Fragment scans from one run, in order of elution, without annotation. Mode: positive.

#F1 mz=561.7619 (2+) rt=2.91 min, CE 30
Very strong (above 50% of base peak) at m/z 766.348.
Strong (15-50%) at m/z 260.124 329.156 357.177 624.297 738.353 767.349.
Medium (4-15%) at m/z 127.087 129.102 155.080 171.076 268.129 298.644 347.169 383.678 432.203 495.273 499.224 596.282 651.314 694.363 762.388.

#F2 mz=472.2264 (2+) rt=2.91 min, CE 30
Very strong (above 50% of base peak) at m/z 101.071 129.102 155.081 572.303.
Strong (15-50%) at m/z 127.087 129.066 145.061 173.056 186.124 187.108 199.071 226.119 244.093 244.129 283.177 286.656 398.204 418.229 475.252 554.296 573.306.
Medium (4-15%) at m/z 270.109.

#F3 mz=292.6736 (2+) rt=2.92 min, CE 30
Very strong (above 50% of base peak) at m/z 86.096 143.118.
Strong (15-50%) at m/z 70.065 72.081 84.081 86.060 129.102 207.621 244.166 301.186 414.235.
Medium (4-15%) at m/z 84.044 116.071 120.081 127.087 147.112 155.082 171.076 171.113 177.103 226.155 415.234.

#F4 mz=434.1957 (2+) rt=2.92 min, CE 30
Very strong (above 50% of base peak) at m/z 159.076 438.198.
Strong (15-50%) at m/z 102.055 127.086 141.066 155.081 171.076 187.071 244.129 268.129 414.198 439.201 511.251.
Medium (4-15%) at m/z 124.039 143.081 169.097 226.119 301.151 341.146 381.178 512.255 624.263.

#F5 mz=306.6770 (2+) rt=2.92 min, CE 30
Very strong (above 50% of base peak) at m/z 86.060 86.096 129.102 143.118 221.624 442.240.
Strong (15-50%) at m/z 70.065 72.081 159.091 171.077 189.087 272.171 286.140 329.193.
Medium (4-15%) at m/z 127.087 143.081 155.082 171.113 222.125 289.118 425.213 443.245.

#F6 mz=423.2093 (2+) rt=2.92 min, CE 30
Very strong (above 50% of base peak) at m/z 191.066 584.316 627.357.
Strong (15-50%) at m/z 129.102 145.061 171.076 242.114 386.251 414.247 556.320 628.360 655.353.
Medium (4-15%) at m/z 110.071 143.081 147.076 173.056 189.087 301.160 314.183 357.140 432.175 585.315.

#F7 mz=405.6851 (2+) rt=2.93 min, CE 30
Very strong (above 50% of base peak) at m/z 141.066 159.076 187.107 438.198 454.231.
Strong (15-50%) at m/z 86.060 86.097 102.055 124.039 127.087 155.081 171.076 187.072 244.129 268.129 357.178 439.200 455.232.
Medium (4-15%) at m/z 129.102 341.145 381.175 624.289.

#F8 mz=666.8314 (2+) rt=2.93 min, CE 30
Very strong (above 50% of base peak) at m/z 155.081 752.392 753.396 809.412 810.417 811.421 1036.522 1180.577.
Strong (15-50%) at m/z 224.103 414.234 511.289 512.290 518.266 518.764 568.311 569.309 668.344 754.397 921.451 939.467 1035.520 1093.544.

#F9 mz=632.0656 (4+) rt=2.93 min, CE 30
Very strong (above 50% of base peak) at m/z 675.860 676.361 760.895 761.395.
Strong (15-50%) at m/z 268.129 450.909 451.242 539.950 540.283 627.335 627.834 676.865 704.370 704.874 730.386 752.317 761.895 908.410 1253.660 1254.657.
Medium (4-15%) at m/z 624.260 809.431.

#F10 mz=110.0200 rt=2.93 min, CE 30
Very strong (above 50% of base peak) at m/z 77.999 87.004.
Medium (4-15%) at m/z 42.034 68.993 88.004 110.020.
Weak (below 4%) at m/z 78.999 82.997 90.008 96.009 99.013.

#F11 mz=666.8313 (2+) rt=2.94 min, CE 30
Very strong (above 50% of base peak) at m/z 155.082 752.393 809.415.
Strong (15-50%) at m/z 224.103 226.118 242.113 281.125 414.234 511.287 517.767 518.263 568.308 753.400 810.418 920.439 1034.521 1035.526 1091.552 1178.577 1179.575.
Medium (4-15%) at m/z 938.458 1092.550.

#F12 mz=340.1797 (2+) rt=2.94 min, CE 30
Very strong (above 50% of base peak) at m/z 86.096 110.071 147.076 227.102 244.129 266.125 323.146 408.235 436.230.
Strong (15-50%) at m/z 84.044 115.087 130.050 155.093 249.098 305.136 437.233.
Medium (4-15%) at m/z 101.071 186.087 288.109 299.172 324.149 409.238.

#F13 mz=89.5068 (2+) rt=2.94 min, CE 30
Very strong (above 50% of base peak) at m/z 77.999 87.004.
Strong (15-50%) at m/z 44.049 113.964.
Medium (4-15%) at m/z 42.034 68.993 78.500 82.996 89.507 98.512 131.974.
Weak (below 4%) at m/z 77.500 87.506.

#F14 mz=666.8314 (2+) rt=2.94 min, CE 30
Very strong (above 50% of base peak) at m/z 155.081 511.289 752.395 753.397 809.415 810.416 1035.519 1179.578.
Strong (15-50%) at m/z 224.103 242.113 244.165 281.123 299.135 414.236 512.294 518.261 568.310 811.419 938.464 1036.530 1092.539 1180.574.

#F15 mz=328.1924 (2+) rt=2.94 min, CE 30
Very strong (above 50% of base peak) at m/z 86.096 414.235.
Strong (15-50%) at m/z 70.065 244.165 301.187 584.340.
Medium (4-15%) at m/z 72.081 84.081 86.060 101.071 129.066 129.102 143.118 147.113 155.081 171.076 175.119 207.621 226.155 415.238 527.319 585.342.

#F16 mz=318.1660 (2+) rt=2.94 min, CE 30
Very strong (above 50% of base peak) at m/z 86.096 120.081 159.076 177.102.
Strong (15-50%) at m/z 70.065 86.060 128.071 132.102 141.066 171.077 187.071 189.124 201.123 242.150 260.160 430.230.
Medium (4-15%) at m/z 72.081 102.055 129.102 145.097 178.105 243.131.

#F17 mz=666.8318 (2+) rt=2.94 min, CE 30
Very strong (above 50% of base peak) at m/z 155.081 511.288 752.394 753.396 809.416 810.418 1035.520 1179.574.
Strong (15-50%) at m/z 224.103 242.113 281.124 299.134 414.235 512.289 518.261 518.764 568.308 938.457 1036.515 1092.541 1093.539 1180.564.

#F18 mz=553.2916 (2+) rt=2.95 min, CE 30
Very strong (above 50% of base peak) at m/z 129.102 382.706 667.352 764.405 821.427.
Strong (15-50%) at m/z 157.097 383.207 466.240 765.408 822.428.
Medium (4-15%) at m/z 127.086 155.081 168.077 186.087 285.156 334.180 497.283 668.356 724.377 878.445 932.458 949.482.

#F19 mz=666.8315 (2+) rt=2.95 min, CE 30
Very strong (above 50% of base peak) at m/z 155.081 752.393 809.415.
Strong (15-50%) at m/z 224.103 242.114 281.125 414.236 511.288 517.768 518.265 568.308 753.397 810.417 920.454 938.461 1034.527 1035.516 1092.534 1179.573.
Medium (4-15%) at m/z 226.118 1036.515 1178.576.

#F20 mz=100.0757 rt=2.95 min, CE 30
Very strong (above 50% of base peak) at m/z 100.076.
Weak (below 4%) at m/z 100.039.

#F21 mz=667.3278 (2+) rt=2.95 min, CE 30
Very strong (above 50% of base peak) at m/z 155.081 752.393 809.415.
Strong (15-50%) at m/z 224.103 242.114 281.124 299.135 414.236 511.288 518.260 568.310 753.396 810.417 920.447 938.461 1034.529 1035.515 1036.514 1092.533 1178.580 1179.569 1180.563.

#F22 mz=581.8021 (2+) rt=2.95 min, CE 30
Very strong (above 50% of base peak) at m/z 129.102 411.216 724.373 821.426 878.447.
Strong (15-50%) at m/z 157.097 362.690 411.718 494.751 554.306 611.326 725.374 822.427 879.448 989.480.
Medium (4-15%) at m/z 127.086 155.081 168.077 186.087 285.156 329.193 1006.503.

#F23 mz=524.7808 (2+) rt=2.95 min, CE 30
Very strong (above 50% of base peak) at m/z 667.352 821.426.
Strong (15-50%) at m/z 117.102 127.087 211.108 228.134 341.218 382.706 764.404 822.430.
Medium (4-15%) at m/z 110.071 155.081 285.155 334.180 383.207 466.244 497.282 554.303 668.354 765.404 804.400 932.461.

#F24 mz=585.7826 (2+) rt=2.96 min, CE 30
Very strong (above 50% of base peak) at m/z 407.697 492.732.
Strong (15-50%) at m/z 159.113 171.076 375.699 408.197 460.733 493.234 513.279 570.299 920.459.
Medium (4-15%) at m/z 143.082 187.108 244.129 436.209 461.235 571.303 717.335 750.389 807.414 921.467 984.458.

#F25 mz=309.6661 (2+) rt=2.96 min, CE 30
Very strong (above 50% of base peak) at m/z 120.081 177.102.
Strong (15-50%) at m/z 70.065 84.081 129.102 207.621 244.165 301.187 414.234.
Medium (4-15%) at m/z 72.081 86.060 86.096 121.084 147.113 155.081 171.076 178.106 205.097 226.154 245.169 286.141 415.238.

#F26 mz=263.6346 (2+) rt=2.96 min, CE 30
Very strong (above 50% of base peak) at m/z 84.044 86.096 110.071 227.114.
Strong (15-50%) at m/z 70.065 96.044 130.050 157.133 196.600 232.119 244.166 340.198 341.219.
Medium (4-15%) at m/z 90.055 124.039 143.118 173.597 209.103 251.150 255.119 308.171 397.219.

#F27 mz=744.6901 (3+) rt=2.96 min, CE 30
Very strong (above 50% of base peak) at m/z 159.076 187.071 526.256 784.382 954.452.
Strong (15-50%) at m/z 155.081 517.259 526.757 687.330 785.386 837.425 841.403 944.465 944.964 955.452 972.971 973.474 995.484 1025.467 1051.506 1108.526 1181.554.

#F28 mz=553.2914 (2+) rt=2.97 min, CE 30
Very strong (above 50% of base peak) at m/z 129.102 383.207 667.352 668.355 765.408 822.429.
Strong (15-50%) at m/z 127.086 157.097 382.706 466.740 764.405 766.409 821.427 823.430 933.457 950.485.
Medium (4-15%) at m/z 155.081 334.682 383.708 497.285 555.307 669.357.

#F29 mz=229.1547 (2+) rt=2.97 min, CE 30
Very strong (above 50% of base peak) at m/z 86.096 116.071.
Medium (4-15%) at m/z 70.065 229.155.
Weak (below 4%) at m/z 129.102.

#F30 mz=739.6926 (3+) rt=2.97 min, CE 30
Very strong (above 50% of base peak) at m/z 518.259 768.389 938.458.
Strong (15-50%) at m/z 155.082 159.076 187.071 469.733 518.760 671.336 769.393 825.409 837.421 936.464 936.968 937.471 939.460 964.978 965.477 1025.464 1035.511 1092.535 1181.554.

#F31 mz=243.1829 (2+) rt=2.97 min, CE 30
Very strong (above 50% of base peak) at m/z 193.138.
Strong (15-50%) at m/z 102.091 123.117 193.640 202.107 243.183 345.238.
Medium (4-15%) at m/z 57.070 62.060 81.070 85.065 86.096 164.609 173.123 215.152 302.196 324.216 346.242.
Weak (below 4%) at m/z 67.054 70.065 162.076 424.305.

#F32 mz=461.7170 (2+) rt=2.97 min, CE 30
Very strong (above 50% of base peak) at m/z 244.129 511.250 535.251 679.304.
Strong (15-50%) at m/z 127.087 129.102 148.061 155.081 169.097 171.077 201.087 226.118 242.113 261.145 268.129 412.180 414.198 536.255 661.295 680.306.
Medium (4-15%) at m/z 211.107 568.274.

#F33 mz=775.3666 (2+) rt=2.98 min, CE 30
Very strong (above 50% of base peak) at m/z 187.108.
Strong (15-50%) at m/z 155.081 244.129 412.221 582.288 679.340 736.361 1138.508 1306.608 1363.618.
Medium (4-15%) at m/z 186.123 226.118 339.165 396.186 493.241 550.264 680.346 686.311 814.368 871.389 1139.498 1307.605.

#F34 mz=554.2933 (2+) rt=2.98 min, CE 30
Very strong (above 50% of base peak) at m/z 129.102 383.207 667.353 668.355 764.404 765.406 822.429.
Strong (15-50%) at m/z 127.087 155.082 157.097 186.087 334.181 334.681 382.706 466.741 497.282 766.410 821.428 823.430 933.458 950.484.
Medium (4-15%) at m/z 383.706.

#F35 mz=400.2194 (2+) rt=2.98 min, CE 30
Very strong (above 50% of base peak) at m/z 101.071 129.066 430.229.
Strong (15-50%) at m/z 84.081 86.096 127.086 129.102 155.081 242.150 260.160 412.219 431.233 600.335 671.372.
Medium (4-15%) at m/z 86.060 115.086 116.071 170.092 171.076 173.092 230.114 317.182.

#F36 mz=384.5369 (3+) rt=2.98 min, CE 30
Very strong (above 50% of base peak) at m/z 314.651.
Strong (15-50%) at m/z 183.149 217.118 236.624 259.135 266.125 296.161 315.152 363.177 405.722 500.237 628.296.
Medium (4-15%) at m/z 155.094 199.108 235.119 237.125 300.654 363.680 406.224 419.720 420.221 629.298.

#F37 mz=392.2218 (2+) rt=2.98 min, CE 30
Very strong (above 50% of base peak) at m/z 101.071 129.066 414.235.
Strong (15-50%) at m/z 86.096 244.165 415.238 584.340 655.377.
Medium (4-15%) at m/z 84.081 86.060 115.086 129.102 155.081 171.076 189.087 200.103 226.155 301.187 309.182 527.316 585.343 656.382.

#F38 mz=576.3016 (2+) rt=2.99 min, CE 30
Very strong (above 50% of base peak) at m/z 217.118 314.171.
Strong (15-50%) at m/z 235.119 266.124 314.651 363.177 573.314 628.295 838.432.
Medium (4-15%) at m/z 126.055 155.094 183.149 195.113 249.098 315.155 315.171 405.720 419.720 500.236 545.320 810.440 839.436.

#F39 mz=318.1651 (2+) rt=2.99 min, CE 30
Very strong (above 50% of base peak) at m/z 120.081 177.102.
Strong (15-50%) at m/z 70.065 86.060 128.070 171.076 242.150 260.161 430.229.
Medium (4-15%) at m/z 86.096 121.084 127.087 143.082 145.097 155.081 163.108 178.105 201.124 205.078 206.613 299.171 431.232.

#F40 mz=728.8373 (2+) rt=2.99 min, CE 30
Very strong (above 50% of base peak) at m/z 189.087.
Strong (15-50%) at m/z 1240.593 1241.593 1268.584.
Medium (4-15%) at m/z 171.076 300.119 506.227 548.772 549.274 942.457 1011.453 1013.501 1096.533 1097.545 1124.533 1125.538 1155.501 1156.508 1269.590.
Weak (below 4%) at m/z 190.090 506.730 1312.609.

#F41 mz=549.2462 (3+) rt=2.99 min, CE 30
Very strong (above 50% of base peak) at m/z 173.055 380.195 604.310 647.827 648.330 679.829 695.383 705.341 705.841.
Strong (15-50%) at m/z 171.076 329.193 412.231 476.230 582.336 604.815 636.312 680.330 733.853 734.351 737.343 759.380 994.497.

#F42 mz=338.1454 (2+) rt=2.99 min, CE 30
Very strong (above 50% of base peak) at m/z 72.081 84.044 86.096 102.055 120.081 130.050 148.060 177.102 245.077.
Strong (15-50%) at m/z 84.081 86.060 116.071 129.102 157.097 167.081 199.071 217.082 227.066 236.131.
Medium (4-15%) at m/z 185.092 226.155 301.187.

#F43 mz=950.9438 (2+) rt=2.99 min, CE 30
Very strong (above 50% of base peak) at m/z 871.909 872.408.
Strong (15-50%) at m/z 357.176 823.381 823.882 872.906 1007.490 1122.517 1307.596 1475.688 1645.762 1646.753.
Medium (4-15%) at m/z 268.129 624.299 736.326 794.366 1008.493 1123.522 1308.606 1476.684 1532.709 1647.735.

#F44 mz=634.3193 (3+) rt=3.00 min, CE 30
Very strong (above 50% of base peak) at m/z 430.230 634.320 693.823.
Strong (15-50%) at m/z 171.076 237.123 260.124 260.161 357.177 412.219 694.325 821.426.
Medium (4-15%) at m/z 155.082 207.113 242.150 268.128 431.233 679.831 694.824 764.404 949.485 950.478 1289.582.

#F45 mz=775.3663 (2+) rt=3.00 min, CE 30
Very strong (above 50% of base peak) at m/z 187.108.
Strong (15-50%) at m/z 155.082 244.129 412.218 582.287 679.341 736.364.
Medium (4-15%) at m/z 171.076 186.124 268.129 396.189 436.217 493.242 680.346 686.306 871.388 872.380 1138.514 1139.507 1307.592 1363.622 1364.640.

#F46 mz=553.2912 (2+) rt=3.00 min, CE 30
Very strong (above 50% of base peak) at m/z 129.102 382.706 667.353 764.404 821.426.
Strong (15-50%) at m/z 127.087 157.097 334.180 383.208 466.239 497.283 668.354 765.409 822.429 932.453.
Medium (4-15%) at m/z 155.081 168.077 186.088 329.194 334.683 949.487 950.467.

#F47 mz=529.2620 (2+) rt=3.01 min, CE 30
Very strong (above 50% of base peak) at m/z 187.108 244.129.
Strong (15-50%) at m/z 155.081 187.074.
Medium (4-15%) at m/z 127.087 159.076 244.094 286.140 343.198.
Weak (below 4%) at m/z 188.111 226.119 268.129 315.165 343.158 511.251.

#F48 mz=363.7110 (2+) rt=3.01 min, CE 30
Very strong (above 50% of base peak) at m/z 86.060 86.096 115.087 143.081 171.076 414.234 442.241.
Strong (15-50%) at m/z 143.118 244.165 415.237 425.214 443.243 584.340 612.347 655.378.
Medium (4-15%) at m/z 129.102 226.155 255.144 301.188 555.313 585.340 613.346.

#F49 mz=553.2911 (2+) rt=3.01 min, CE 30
Very strong (above 50% of base peak) at m/z 129.102 382.706 667.352 764.404 821.426.
Strong (15-50%) at m/z 127.086 155.081 157.097 334.180 383.207 497.283 668.355 765.408 822.429 932.458 950.471.
Medium (4-15%) at m/z 168.077 203.103 329.194 466.239 466.742 949.482.

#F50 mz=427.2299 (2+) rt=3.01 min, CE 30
Very strong (above 50% of base peak) at m/z 171.076 442.240.
Strong (15-50%) at m/z 101.071 363.200 425.214 443.243 612.346 725.394.
Medium (4-15%) at m/z 129.066 143.081 172.080 188.103 221.624 256.166 284.160 329.192 363.702 555.325 613.349 726.397.
Weak (below 4%) at m/z 175.119 255.145.

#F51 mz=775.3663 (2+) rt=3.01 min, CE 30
Very strong (above 50% of base peak) at m/z 187.108.
Strong (15-50%) at m/z 155.082 244.129 412.220 582.286 679.342.
Medium (4-15%) at m/z 171.076 186.124 226.118 268.129 288.153 396.186 469.236 493.240 627.285 680.341 736.355 775.372 872.382 1139.498 1307.589 1364.612.

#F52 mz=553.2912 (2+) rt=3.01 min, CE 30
Very strong (above 50% of base peak) at m/z 129.102 382.706 667.352 764.405 821.426.
Strong (15-50%) at m/z 127.086 155.081 157.097 334.180 383.208 668.355 765.408 822.429 950.470.
Medium (4-15%) at m/z 187.071 203.103 268.128 329.194 466.240 497.283 747.377 932.455.

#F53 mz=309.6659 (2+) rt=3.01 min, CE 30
Very strong (above 50% of base peak) at m/z 120.081 177.102.
Strong (15-50%) at m/z 207.621 244.165 301.187 414.234.
Medium (4-15%) at m/z 70.065 84.081 86.060 121.084 127.087 129.102 147.113 155.081 171.076 178.106 205.097 208.122 226.155 245.168 302.190 415.238.

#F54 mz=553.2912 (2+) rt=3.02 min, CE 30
Very strong (above 50% of base peak) at m/z 129.102 382.706 667.352 764.404 821.426.
Strong (15-50%) at m/z 127.087 155.081 157.097 334.180 383.208 497.282 668.355 765.406 822.430 950.469.
Medium (4-15%) at m/z 187.071 203.102 329.194 747.383 932.459 933.467 951.474.

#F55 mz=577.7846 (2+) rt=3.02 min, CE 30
Very strong (above 50% of base peak) at m/z 484.734.
Strong (15-50%) at m/z 159.113 375.698 407.697 436.207 452.735 485.236 570.299 807.410 871.408 904.464.
Medium (4-15%) at m/z 127.087 155.081 404.209 408.198 453.237 513.279 653.340 717.338 750.389 814.383 968.458.

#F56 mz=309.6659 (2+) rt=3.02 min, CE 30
Very strong (above 50% of base peak) at m/z 120.081 177.102.
Strong (15-50%) at m/z 121.084 178.106 244.165 245.169 301.187 414.235 415.238.
Medium (4-15%) at m/z 70.065 84.081 86.060 129.102 147.113 155.082 171.076 207.113 207.622 208.122 226.154 227.158 302.190.

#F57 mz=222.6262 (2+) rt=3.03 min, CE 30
Very strong (above 50% of base peak) at m/z 70.065 84.044 130.050.
Strong (15-50%) at m/z 72.081 86.096 115.086 120.081 135.594 173.129.
Medium (4-15%) at m/z 60.044 71.068 84.080 126.589 129.102 144.081 176.106 201.123 227.102.
Weak (below 4%) at m/z 102.055 131.053 197.104 214.129.

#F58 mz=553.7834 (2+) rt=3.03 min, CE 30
Very strong (above 50% of base peak) at m/z 129.102 382.706 667.352 764.402 821.424.
Strong (15-50%) at m/z 127.086 155.081 157.097 203.103 244.129 301.151 334.181 383.207 497.281 668.355 765.411 822.425 950.472.
Medium (4-15%) at m/z 142.050 329.195 932.459 951.469.

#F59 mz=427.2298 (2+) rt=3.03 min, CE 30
Very strong (above 50% of base peak) at m/z 244.129.
Strong (15-50%) at m/z 171.076 442.241 443.243.
Medium (4-15%) at m/z 101.071 129.066 143.081 147.076 157.133 172.080 227.103 284.160 285.162 363.701 444.244 612.349 613.349 726.396.
Weak (below 4%) at m/z 364.205 425.216 556.330 727.401.

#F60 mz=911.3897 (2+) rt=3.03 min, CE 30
Very strong (above 50% of base peak) at m/z 300.119 397.172 436.182 894.442 958.441 1193.555 1257.553.
Strong (15-50%) at m/z 165.102 171.076 266.113 333.156 379.161 408.188 565.225 717.336 895.445 959.443 1194.554 1258.555.
Medium (4-15%) at m/z 479.724 629.281 630.303.

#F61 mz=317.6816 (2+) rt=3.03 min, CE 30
Very strong (above 50% of base peak) at m/z 159.076 187.071.
Strong (15-50%) at m/z 70.065 86.060 86.096 129.102 132.102 136.076 141.066 143.118 171.076 173.128 189.123 201.123 244.129.
Medium (4-15%) at m/z 84.044 102.055 120.081 147.077 177.102 243.134 391.235.

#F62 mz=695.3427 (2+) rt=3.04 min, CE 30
Very strong (above 50% of base peak) at m/z 187.108 454.230 936.453.
Strong (15-50%) at m/z 155.081 197.103 214.130 268.129 357.177 455.232 513.241 612.309 669.331 721.352 766.386 778.372 908.457 937.452 1033.505 1175.576 1176.573 1203.573 1204.573.

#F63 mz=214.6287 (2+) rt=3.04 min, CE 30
Very strong (above 50% of base peak) at m/z 70.065.
Strong (15-50%) at m/z 84.044 130.050.
Medium (4-15%) at m/z 86.096 115.087 127.597 129.102 157.134 185.128 227.102.
Weak (below 4%) at m/z 71.068 72.081 101.071 102.055 116.071 147.077 169.133.

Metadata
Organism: Lacticaseibacillus casei
MS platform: Thermo Orbitrap Exploris 120
Genotype: evolved strain
Material: bacterial cells
Dose: 1.5 mM
Method: positive ion mode, reversed phase
Treatment: hydrogen peroxide oxidative stress
Medium: MRS
Time: 2 hours
Data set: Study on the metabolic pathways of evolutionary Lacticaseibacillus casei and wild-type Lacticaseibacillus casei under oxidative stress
